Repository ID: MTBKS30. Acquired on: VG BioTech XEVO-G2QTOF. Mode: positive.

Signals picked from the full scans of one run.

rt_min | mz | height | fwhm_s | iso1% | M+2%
7.60 | 479.259 | 1.0e3 | 2 | - | -
7.60 | 491.302 | 1.1e3 | 3 | - | -
7.61 | 717.390 | 1.0e3 | 1 | - | -
7.61 | 139.989 | 6.8e2 | 3 | - | -
7.61 | 479.265 | 8.9e2 | 1 | - | -
7.62 | 496.272 | 9.2e2 | 2 | - | -
7.62 | 717.384 | 8.0e2 | 2 | - | -
7.63 | 169.086 | 7.4e2 | 5 | - | -
7.64 | 453.264 | 2.2e3 | 4 | 40 | -
7.64 | 488.299 | 1.0e3 | 1 | - | -
7.66 | 436.256 | 7.2e2 | 2 | - | -
7.66 | 516.334 | 7.4e2 | 2 | - | -
7.67 | 509.229 | 7.8e2 | 3 | - | -
7.67 | 435.253 | 2.1e3 | 4 | - | -
7.67 | 283.171 | 6.4e2 | 3 | - | -
7.69 | 469.263 | 9.0e2 | 1 | 27 | 17
7.71 | 172.170 | 1.4e3 | 3 | - | -
7.71 | 451.249 | 1.0e3 | 3 | 35 | -
7.71 | 111.522 | 6.6e2 | 1 | - | -
7.72 | 451.255 | 8.2e2 | 1 | - | -
7.76 | 465.323 | 6.4e2 | 2 | - | -
7.76 | 435.252 | 6.3e2 | 2 | - | -
7.77 | 452.247 | 1.4e3 | 1 | - | -
7.77 | 447.312 | 7.8e2 | 2 | - | -
7.78 | 433.238 | 1.9e3 | 3 | - | -
7.79 | 469.260 | 1.4e3 | 4 | - | -
7.83 | 469.266 | 7.3e2 | 2 | - | -
7.84 | 169.089 | 6.4e2 | 1 | - | -
7.87 | 433.237 | 1.1e3 | 1 | - | -
7.89 | 415.229 | 6.7e2 | 3 | - | -
7.89 | 139.989 | 6.3e2 | 12 | - | -
7.90 | 433.238 | 1.7e3 | 3 | - | -
7.92 | 451.242 | 7.4e2 | 1 | - | -
7.93 | 517.337 | 7.5e2 | 3 | - | -
7.93 | 959.579 | 7.1e2 | 1 | - | -
7.94 | 987.608 | 8.1e2 | 1 | - | -
7.94 | 959.561 | 1.2e3 | 1 | 36 | -
7.95 | 455.272 | 8.1e2 | 3 | - | -
7.96 | 944.551 | 9.9e2 | 2 | 21 | -
7.96 | 987.598 | 8.0e2 | 1 | - | -
7.96 | 399.232 | 6.9e2 | 3 | - | -
7.96 | 436.259 | 6.3e2 | 2 | - | -
7.96 | 499.235 | 1.4e3 | 3 | 63 | -
7.96 | 963.519 | 1.2e3 | 4 | 64 | -
7.96 | 923.525 | 1.0e3 | 3 | - | -
7.96 | 734.869 | 1.0e3 | 2 | 67 | -
7.96 | 923.541 | 8.2e2 | 1 | - | -
7.96 | 516.334 | 2.2e3 | 6 | - | -
7.96 | 958.566 | 2.1e3 | 4 | - | -
7.96 | 296.123 | 1.9e3 | 4 | - | -
7.96 | 435.254 | 1.9e3 | 5 | - | -
7.96 | 275.610 | 1.3e3 | 5 | - | -
7.96 | 123.081 | 1.9e3 | 4 | - | -
7.97 | 986.599 | 1.3e3 | 4 | - | -
7.97 | 734.369 | 1.0e3 | 2 | - | -
7.97 | 481.224 | 6.9e2 | 1 | - | -
7.97 | 125.097 | 2.3e3 | 4 | 13 | -
7.97 | 297.121 | 8.1e2 | 2 | - | -
7.97 | 499.729 | 6.5e2 | 1 | - | -
7.97 | 170.090 | 1.5e3 | 4 | - | -
7.97 | 469.258 | 8.6e2 | 4 | 29 | -
7.97 | 510.235 | 1.2e3 | 5 | - | -
7.97 | 517.331 | 6.3e2 | 2 | - | -
7.97 | 249.163 | 6.2e2 | 2 | - | -
7.98 | 959.572 | 1.5e3 | 2 | - | -
7.98 | 735.365 | 8.3e2 | 1 | - | -
7.98 | 987.614 | 7.5e2 | 2 | - | -
7.98 | 155.086 | 8.0e2 | 3 | 12 | -
7.98 | 986.622 | 6.9e2 | 1 | - | -
7.98 | 276.607 | 6.3e2 | 4 | 31 | -
7.98 | 296.624 | 7.6e2 | 1 | - | -
7.99 | 417.244 | 1.9e3 | 3 | - | -
7.99 | 959.580 | 8.5e2 | 1 | - | -
7.99 | 249.166 | 7.9e2 | 3 | - | -
7.99 | 987.594 | 7.0e2 | 1 | - | -
7.99 | 980.475 | 8.1e2 | 1 | - | -
8.00 | 980.491 | 1.7e3 | 1 | - | -
8.00 | 958.551 | 1.1e3 | 1 | - | -
8.01 | 510.228 | 6.4e2 | 1 | - | -
8.01 | 489.304 | 7.1e2 | 2 | - | -
8.02 | 437.270 | 6.8e2 | 2 | - | -
8.02 | 986.591 | 6.5e2 | 1 | - | -
8.02 | 454.271 | 9.3e2 | 1 | - | -
8.03 | 454.263 | 6.3e2 | 1 | - | -
8.04 | 516.332 | 9.1e2 | 1 | - | -
8.07 | 184.987 | 6.7e2 | 5 | - | -
8.09 | 169.084 | 7.3e2 | 1 | - | -
8.11 | 183.081 | 1.6e3 | 4 | 12 | -
8.12 | 450.241 | 1.0e3 | 1 | - | -
8.12 | 450.236 | 2.3e3 | 3 | - | -
8.12 | 267.175 | 9.6e2 | 1 | - | -
8.12 | 269.185 | 6.7e2 | 1 | - | -
8.12 | 467.250 | 1.0e3 | 1 | - | -
8.13 | 431.225 | 1.1e3 | 2 | - | -
8.13 | 926.596 | 6.7e2 | 1 | - | -
8.13 | 419.256 | 1.9e3 | 1 | - | -
8.13 | 431.218 | 6.4e2 | 1 | - | -
8.14 | 926.573 | 1.4e3 | 3 | - | -
8.14 | 288.125 | 1.0e3 | 3 | - | -
8.14 | 451.237 | 6.4e2 | 1 | - | -
8.15 | 473.307 | 9.8e2 | 1 | - | -
8.15 | 493.237 | 1.5e3 | 2 | - | -
8.15 | 267.175 | 1.1e3 | 1 | - | -
8.15 | 473.313 | 8.9e2 | 3 | - | -
8.15 | 289.122 | 6.2e2 | 1 | - | -
8.15 | 500.337 | 1.7e3 | 5 | 35 | -
8.15 | 401.248 | 1.3e3 | 4 | - | -
8.15 | 498.319 | 1.0e3 | 2 | - | -
8.15 | 486.282 | 1.0e3 | 1 | - | -
8.15 | 927.578 | 9.0e2 | 2 | - | -
8.15 | 454.272 | 8.4e2 | 1 | - | -
8.15 | 925.565 | 6.8e2 | 1 | - | -
8.16 | 491.218 | 1.4e3 | 1 | - | -
8.16 | 451.253 | 9.8e2 | 1 | - | -
8.16 | 927.586 | 7.8e2 | 1 | 26 | -
8.16 | 469.259 | 7.1e2 | 1 | - | -
8.17 | 438.273 | 1.8e3 | 4 | - | -
8.17 | 491.226 | 1.5e3 | 1 | - | -
8.17 | 493.238 | 1.2e3 | 2 | - | -
8.17 | 285.186 | 9.7e2 | 4 | - | -
8.17 | 420.268 | 7.3e2 | 1 | - | -
8.17 | 454.268 | 1.7e3 | 4 | - | -
8.17 | 493.226 | 1.3e3 | 1 | - | -
8.17 | 451.246 | 1.2e3 | 1 | - | -
8.17 | 284.174 | 8.9e2 | 1 | - | -
8.17 | 391.263 | 7.8e2 | 2 | - | -
8.18 | 498.324 | 1.3e3 | 1 | - | -
8.18 | 924.564 | 1.5e3 | 2 | 47 | -
8.18 | 491.221 | 2.1e3 | 3 | - | -
8.18 | 267.175 | 1.5e3 | 2 | - | -
8.18 | 169.087 | 1.3e3 | 5 | 19 | -
8.18 | 507.216 | 1.0e3 | 4 | - | -
8.18 | 471.294 | 9.3e2 | 2 | - | -
8.18 | 945.487 | 6.2e2 | 3 | - | -
8.18 | 498.310 | 6.2e2 | 1 | - | -
8.19 | 417.244 | 1.1e3 | 4 | - | -
8.19 | 433.237 | 6.8e2 | 4 | - | -
8.19 | 940.558 | 1.1e3 | 2 | 47 | -
8.19 | 498.319 | 1.4e3 | 1 | 31 | -
8.19 | 407.223 | 8.3e2 | 2 | - | -
8.19 | 391.264 | 7.2e2 | 2 | - | -
8.19 | 922.543 | 6.9e2 | 2 | - | -
8.20 | 265.160 | 1.9e3 | 5 | - | -
8.20 | 436.259 | 1.6e3 | 4 | - | -
8.20 | 473.312 | 7.0e2 | 1 | - | -
8.20 | 487.290 | 1.5e3 | 4 | - | -
8.20 | 514.319 | 1.8e3 | 5 | - | -
8.20 | 215.180 | 2.1e3 | 4 | 18 | -
8.21 | 525.245 | 1.9e3 | 4 | - | -
8.21 | 515.255 | 6.9e2 | 2 | - | -
8.21 | 251.202 | 8.5e2 | 3 | - | -
8.22 | 307.228 | 2.3e3 | 4 | - | -
8.22 | 326.242 | 2.3e3 | 3 | - | -
8.22 | 269.190 | 8.7e2 | 0 | - | -
8.22 | 504.313 | 7.0e2 | 2 | 50 | -
8.22 | 498.323 | 1.3e3 | 3 | - | -
8.22 | 169.085 | 8.4e2 | 1 | - | -
8.23 | 251.205 | 6.8e2 | 2 | - | -
8.23 | 234.195 | 8.8e2 | 4 | - | -
8.23 | 525.231 | 7.7e2 | 1 | - | -
8.23 | 169.086 | 7.7e2 | 5 | - | -
8.24 | 471.289 | 7.0e2 | 2 | - | -
8.24 | 184.986 | 6.7e2 | 3 | - | -
8.24 | 469.265 | 1.2e3 | 1 | - | -
8.24 | 470.291 | 1.6e3 | 3 | - | -
8.25 | 451.247 | 7.0e2 | 1 | - | -
8.25 | 215.179 | 7.3e2 | 2 | - | -
8.26 | 417.242 | 6.7e2 | 4 | 36 | -
8.26 | 267.177 | 1.1e3 | 5 | - | -
8.26 | 285.187 | 6.6e2 | 2 | - | -
8.27 | 307.230 | 7.0e2 | 1 | - | -
8.27 | 285.184 | 9.5e2 | 2 | - | -
8.28 | 453.269 | 7.7e2 | 1 | - | -
8.28 | 267.175 | 7.3e2 | 3 | - | -
8.34 | 184.985 | 6.8e2 | 9 | - | -
8.37 | 694.400 | 9.9e2 | 3 | - | -
8.37 | 659.368 | 8.3e2 | 1 | - | -
8.38 | 354.272 | 2.0e3 | 4 | - | -
8.38 | 350.174 | 6.8e2 | 1 | 25 | -
8.38 | 715.345 | 1.2e3 | 1 | - | -
8.39 | 659.361 | 1.1e3 | 4 | - | -
8.39 | 261.223 | 2.1e3 | 4 | - | -
8.39 | 497.312 | 1.6e3 | 4 | - | -
8.39 | 715.331 | 1.4e3 | 3 | - | -
8.39 | 367.652 | 9.5e2 | 3 | - | -
8.39 | 368.149 | 9.1e2 | 4 | - | -
8.39 | 335.258 | 1.5e3 | 3 | 29 | -
8.40 | 367.151 | 2.3e3 | 4 | - | -
8.41 | 694.405 | 7.3e2 | 2 | - | -
8.44 | 184.988 | 6.6e2 | 1 | - | -
8.45 | 261.225 | 6.3e2 | 1 | - | -
8.46 | 184.985 | 7.5e2 | 3 | - | -
8.48 | 477.282 | 1.5e3 | 4 | 29 | -
8.48 | 491.222 | 9.4e2 | 2 | - | -
8.48 | 418.244 | 7.0e2 | 1 | - | -
8.49 | 491.215 | 1.1e3 | 1 | - | -
8.49 | 435.254 | 1.7e3 | 3 | 33 | -
8.50 | 418.248 | 9.2e2 | 3 | - | -
8.50 | 499.324 | 7.4e2 | 5 | 32 | -
8.51 | 498.322 | 2.2e3 | 6 | - | -
8.51 | 184.986 | 8.0e2 | 8 | - | -
8.52 | 492.274 | 9.5e2 | 4 | - | -
8.52 | 491.220 | 1.6e3 | 2 | - | -
8.53 | 452.247 | 6.4e2 | 1 | - | -
8.53 | 470.290 | 1.4e3 | 5 | 27 | -
8.53 | 267.176 | 1.7e3 | 4 | - | -
8.59 | 498.329 | 6.2e2 | 1 | - | -
8.60 | 498.316 | 7.2e2 | 2 | - | -
8.64 | 90.506 | 6.4e2 | 1 | - | -
8.64 | 518.315 | 6.7e2 | 2 | - | -
8.64 | 518.330 | 1.0e3 | 1 | - | -
8.65 | 469.259 | 1.4e3 | 4 | - | -
8.69 | 518.332 | 1.1e3 | 1 | - | -
8.70 | 111.522 | 6.7e2 | 3 | - | -
8.70 | 518.325 | 1.4e3 | 2 | - | -
8.71 | 527.401 | 6.7e2 | 2 | - | -
8.72 | 518.323 | 1.3e3 | 3 | 44 | -
8.76 | 184.987 | 7.0e2 | 5 | - | -
8.79 | 111.522 | 6.5e2 | 4 | - | -
8.81 | 184.984 | 6.9e2 | 1 | - | -
8.81 | 235.206 | 7.0e2 | 3 | - | -
8.82 | 184.986 | 7.3e2 | 3 | - | -
8.87 | 90.507 | 6.4e2 | 3 | - | -
8.92 | 184.986 | 8.8e2 | 10 | - | -
8.97 | 90.508 | 6.4e2 | 1 | - | -
8.98 | 90.507 | 6.8e2 | 2 | - | -
9.01 | 267.173 | 8.4e2 | 1 | - | -
9.02 | 435.258 | 6.4e2 | 1 | - | -
9.02 | 498.322 | 1.0e3 | 5 | - | -
9.03 | 435.248 | 8.2e2 | 2 | - | -
9.03 | 267.175 | 9.0e2 | 3 | 31 | -
9.04 | 470.291 | 7.6e2 | 2 | - | -
9.05 | 435.254 | 8.7e2 | 2 | 32 | -
9.06 | 498.329 | 7.5e2 | 1 | - | -
9.07 | 139.989 | 8.7e2 | 3 | - | -
9.09 | 337.275 | 2.1e3 | 4 | 31 | -
9.10 | 284.332 | 6.8e2 | 4 | - | -
9.10 | 480.297 | 7.2e2 | 2 | - | -
9.11 | 480.304 | 7.4e2 | 2 | 11 | -
9.12 | 412.211 | 7.5e2 | 4 | - | -
9.13 | 240.100 | 6.6e2 | 3 | - | -
9.13 | 452.241 | 1.2e3 | 3 | - | -
9.13 | 288.633 | 9.0e2 | 4 | - | -
9.14 | 184.073 | 8.0e2 | 2 | - | -
9.15 | 479.295 | 1.2e3 | 2 | - | -
9.15 | 337.271 | 7.8e2 | 1 | - | -
9.17 | 452.237 | 6.7e2 | 1 | - | -
9.17 | 279.234 | 7.5e2 | 1 | - | -
9.18 | 555.279 | 6.4e2 | 3 | - | -
9.18 | 532.345 | 1.7e3 | 5 | 31 | -
9.19 | 498.316 | 9.3e2 | 2 | - | -
9.19 | 560.378 | 7.9e2 | 2 | 25 | -
9.19 | 543.282 | 1.0e3 | 2 | 77 | -
9.20 | 554.283 | 9.2e2 | 2 | - | -
9.20 | 279.233 | 7.7e2 | 3 | 21 | -
9.20 | 243.212 | 1.2e3 | 5 | - | -
9.20 | 544.282 | 6.9e2 | 3 | - | -
9.20 | 532.354 | 1.1e3 | 2 | - | -
9.20 | 286.126 | 9.3e2 | 4 | - | -
9.20 | 355.274 | 6.3e2 | 1 | - | -
9.20 | 262.222 | 7.3e2 | 1 | - | -
9.22 | 262.226 | 7.3e2 | 2 | - | -
9.23 | 543.281 | 6.3e2 | 1 | - | -
9.23 | 497.298 | 7.9e2 | 1 | - | -
9.24 | 497.314 | 1.0e3 | 1 | - | -
9.25 | 532.331 | 7.2e2 | 1 | - | -
9.26 | 354.278 | 8.1e2 | 2 | - | -
9.29 | 478.295 | 9.5e2 | 4 | - | -
9.29 | 139.988 | 7.1e2 | 5 | - | -
9.31 | 184.986 | 8.9e2 | 5 | - | -
9.33 | 90.506 | 6.8e2 | 1 | - | -
9.41 | 623.253 | 6.2e2 | 4 | - | -
9.53 | 111.521 | 6.8e2 | 5 | - | -
9.61 | 354.411 | 7.6e2 | 3 | - | -
9.62 | 184.987 | 1.1e3 | 9 | - | -
9.73 | 90.507 | 7.0e2 | 13 | - | -
9.83 | 496.336 | 6.6e2 | 2 | - | -
9.87 | 493.391 | 9.5e2 | 3 | - | -
9.87 | 496.337 | 7.3e2 | 2 | - | -
9.89 | 523.357 | 1.2e3 | 2 | - | -
9.92 | 493.391 | 9.1e2 | 1 | - | -
9.92 | 493.386 | 6.4e2 | 1 | - | -
9.93 | 523.353 | 7.4e2 | 1 | - | -
9.96 | 484.346 | 7.9e2 | 2 | 37 | -
9.98 | 421.275 | 2.0e3 | 4 | 32 | 8
9.99 | 439.287 | 9.2e2 | 3 | - | -
9.99 | 484.340 | 1.2e3 | 3 | - | -
10.00 | 484.347 | 8.6e2 | 3 | - | -
10.03 | 644.250 | 9.4e2 | 2 | - | -
10.03 | 621.275 | 9.2e2 | 2 | 39 | -
10.03 | 691.224 | 7.1e2 | 3 | - | -
10.04 | 90.507 | 7.1e2 | 5 | - | -
10.04 | 658.226 | 1.6e3 | 3 | - | -
10.04 | 673.218 | 1.3e3 | 2 | - | -
10.04 | 643.243 | 1.8e3 | 2 | - | -
10.04 | 642.229 | 7.5e2 | 1 | - | -
10.04 | 669.260 | 7.0e2 | 2 | 38 | -
10.04 | 644.233 | 6.3e2 | 2 | - | -
10.04 | 675.230 | 1.3e3 | 2 | 53 | -
10.05 | 139.989 | 9.8e2 | 8 | - | -
10.05 | 642.240 | 7.2e2 | 1 | - | -
10.05 | 673.216 | 1.3e3 | 1 | - | -
10.05 | 659.226 | 8.4e2 | 3 | - | -
10.05 | 637.263 | 6.4e2 | 1 | - | -
10.06 | 184.987 | 1.2e3 | 15 | - | -
10.07 | 673.219 | 8.2e2 | 1 | - | -
10.08 | 658.219 | 8.6e2 | 1 | - | -
10.09 | 90.507 | 9.2e2 | 3 | - | -
10.11 | 149.025 | 1.6e3 | 5 | - | -
10.13 | 186.985 | 6.4e2 | 1 | - | -
10.14 | 139.992 | 7.2e2 | 1 | - | -
10.15 | 90.509 | 7.4e2 | 1 | - | -
10.19 | 111.521 | 9.3e2 | 1 | - | -
10.26 | 184.986 | 1.0e3 | 1 | - | -
10.32 | 283.265 | 1.1e3 | 12 | - | -
10.34 | 283.269 | 8.0e2 | 1 | - | -
10.36 | 184.987 | 1.1e3 | 15 | - | -
10.41 | 591.260 | 9.0e2 | 2 | 31 | -
10.44 | 283.268 | 6.3e2 | 1 | - | -
10.45 | 139.989 | 8.6e2 | 7 | - | -
10.45 | 283.265 | 8.0e2 | 2 | - | -
10.47 | 184.990 | 6.8e2 | 1 | - | -
10.54 | 283.264 | 7.6e2 | 5 | - | -
10.57 | 493.401 | 8.0e2 | 1 | - | -
10.58 | 457.368 | 2.1e3 | 4 | 34 | -
10.58 | 539.453 | 6.6e2 | 1 | 30 | -
10.58 | 449.330 | 8.5e2 | 1 | - | -
10.58 | 531.347 | 1.1e3 | 3 | - | -
10.59 | 493.392 | 2.0e3 | 3 | - | -
10.59 | 512.397 | 8.3e2 | 3 | - | -
10.59 | 515.376 | 7.3e2 | 1 | - | -
10.59 | 111.522 | 6.8e2 | 5 | - | -
10.59 | 431.318 | 9.7e2 | 2 | - | -
10.59 | 539.458 | 6.9e2 | 2 | - | -
10.60 | 538.448 | 1.8e3 | 6 | - | -
10.60 | 90.506 | 7.0e2 | 4 | - | -
10.60 | 623.256 | 9.1e2 | 2 | - | -
10.61 | 283.265 | 9.0e2 | 6 | - | -
10.62 | 623.248 | 8.1e2 | 2 | 42 | -
10.62 | 476.382 | 7.1e2 | 2 | - | -
10.64 | 493.394 | 8.8e2 | 2 | - | -
10.64 | 512.397 | 6.5e2 | 2 | - | -
10.68 | 184.987 | 9.7e2 | 11 | - | -
10.72 | 283.265 | 7.8e2 | 1 | - | -
10.73 | 139.989 | 1.1e3 | 8 | - | -
10.73 | 184.987 | 1.1e3 | 5 | - | -
10.74 | 90.507 | 8.5e2 | 7 | - | -
10.75 | 111.522 | 8.1e2 | 7 | - | -
10.77 | 267.273 | 6.4e2 | 1 | - | -
10.80 | 283.269 | 6.8e2 | 1 | - | -
10.81 | 1213.509 | 8.5e2 | 1 | 88 | -
10.83 | 636.262 | 7.8e2 | 3 | - | -
10.83 | 609.268 | 1.3e3 | 3 | 26 | -
10.84 | 637.267 | 1.6e3 | 5 | 43 | 43
10.85 | 255.235 | 7.7e2 | 2 | - | -
10.86 | 636.268 | 6.2e2 | 1 | - | -
10.86 | 280.265 | 1.2e3 | 3 | - | -
10.86 | 570.598 | 1.1e3 | 1 | 26 | -
10.86 | 153.129 | 7.3e2 | 2 | - | -
10.87 | 255.230 | 6.8e2 | 1 | - | -
10.87 | 782.573 | 7.5e2 | 3 | - | -
10.87 | 570.588 | 8.3e2 | 1 | - | -
10.87 | 280.261 | 9.0e2 | 1 | - | -
10.88 | 284.269 | 8.3e2 | 1 | - | -
10.88 | 377.326 | 6.8e2 | 1 | - | -
10.88 | 265.255 | 6.6e2 | 2 | - | -
10.88 | 620.265 | 6.5e2 | 2 | - | -
10.88 | 181.126 | 9.7e2 | 1 | - | -
10.89 | 599.636 | 9.9e2 | 3 | - | -
10.89 | 491.375 | 8.6e2 | 4 | - | -
10.89 | 547.362 | 6.9e2 | 2 | - | -
10.89 | 525.224 | 6.9e2 | 5 | - | -
10.89 | 685.283 | 8.9e2 | 3 | - | -
10.90 | 605.278 | 1.1e3 | 3 | - | -
10.90 | 599.623 | 6.6e2 | 1 | - | -
10.90 | 503.334 | 7.1e2 | 1 | - | -
10.90 | 297.244 | 7.0e2 | 7 | - | -
10.90 | 284.265 | 6.8e2 | 1 | - | -
10.90 | 547.371 | 6.8e2 | 1 | - | -
10.90 | 669.291 | 1.5e3 | 3 | 29 | -
10.90 | 263.238 | 1.3e3 | 3 | - | -
10.90 | 249.259 | 8.8e2 | 5 | - | -
10.90 | 782.572 | 7.5e2 | 3 | - | -
10.90 | 623.272 | 6.8e2 | 3 | 39 | -
10.93 | 377.327 | 1.3e3 | 7 | - | -
10.93 | 669.301 | 1.1e3 | 2 | - | -
10.93 | 352.321 | 8.7e2 | 3 | - | -
10.93 | 620.264 | 1.3e3 | 4 | - | -
10.93 | 627.665 | 9.7e2 | 1 | - | -
10.93 | 482.407 | 8.2e2 | 6 | - | -
10.93 | 181.129 | 7.7e2 | 2 | - | -
10.93 | 459.309 | 7.4e2 | 4 | - | -
10.93 | 591.262 | 1.7e3 | 4 | - | -
10.93 | 622.292 | 1.3e3 | 2 | - | -
10.93 | 622.277 | 1.8e3 | 7 | - | -
10.93 | 268.273 | 1.5e3 | 7 | 14 | -
10.93 | 600.416 | 7.5e2 | 2 | - | -
10.93 | 421.357 | 6.8e2 | 3 | - | -
10.93 | 635.414 | 6.3e2 | 2 | - | -
10.94 | 539.462 | 8.8e2 | 2 | - | -
